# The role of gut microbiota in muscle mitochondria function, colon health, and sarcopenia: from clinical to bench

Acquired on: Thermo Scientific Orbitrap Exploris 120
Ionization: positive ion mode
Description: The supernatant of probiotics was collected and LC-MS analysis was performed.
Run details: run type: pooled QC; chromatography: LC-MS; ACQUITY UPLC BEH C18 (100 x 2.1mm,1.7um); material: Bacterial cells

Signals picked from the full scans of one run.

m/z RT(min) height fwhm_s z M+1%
1164.8 0.47 1.7e6 7 - -
1165.3 0.47 1.6e6 7 - -
695.5 0.48 6.5e6 4 - -
694.8 0.48 5.8e6 3 1 60
1045.7 0.48 3.9e6 6 - -
679.8 0.48 3.6e6 3 - -
671.1 0.48 2.5e6 3 - -
401.8 0.48 2.0e6 11 - -
714.2 0.48 1.8e6 3 - -
789.2 0.48 1.7e6 8 - -
1039.7 0.48 1.6e6 9 - -
181.1 0.48 1.6e6 5 - -
709.5 0.49 7.2e6 3 1 72
717.8 0.49 6.6e6 3 - -
725.2 0.49 5.9e6 3 - -
709.1 0.49 5.6e6 5 - -
399.7 0.49 4.8e6 16 - -
747.2 0.49 4.5e6 6 - -
1055.7 0.49 4.4e6 8 - -
797.9 0.49 4.1e6 7 - -
700.8 0.49 3.7e6 3 - -
715.8 0.49 3.6e6 3 - -
729.5 0.49 3.4e6 5 - -
827.3 0.49 3.1e6 6 - -
730.0 0.49 3.1e6 3 - -
856.2 0.49 2.8e6 4 - -
850.3 0.49 2.6e6 6 - -
699.8 0.49 2.6e6 3 - -
182.1 0.49 2.5e6 3 - -
855.9 0.49 2.4e6 5 - -
390.7 0.49 2.1e6 13 - -
728.8 0.49 1.9e6 4 - -
700.1 0.49 1.8e6 5 - -
728.5 0.49 1.8e6 3 - -
636.4 0.49 1.8e6 8 - -
81.5 0.49 1.3e6 3 - -
747.5 0.51 6.2e6 5 - -
732.5 0.51 6.2e6 3 - -
738.8 0.51 6.1e6 5 1 68
754.2 0.51 6.1e6 5 - -
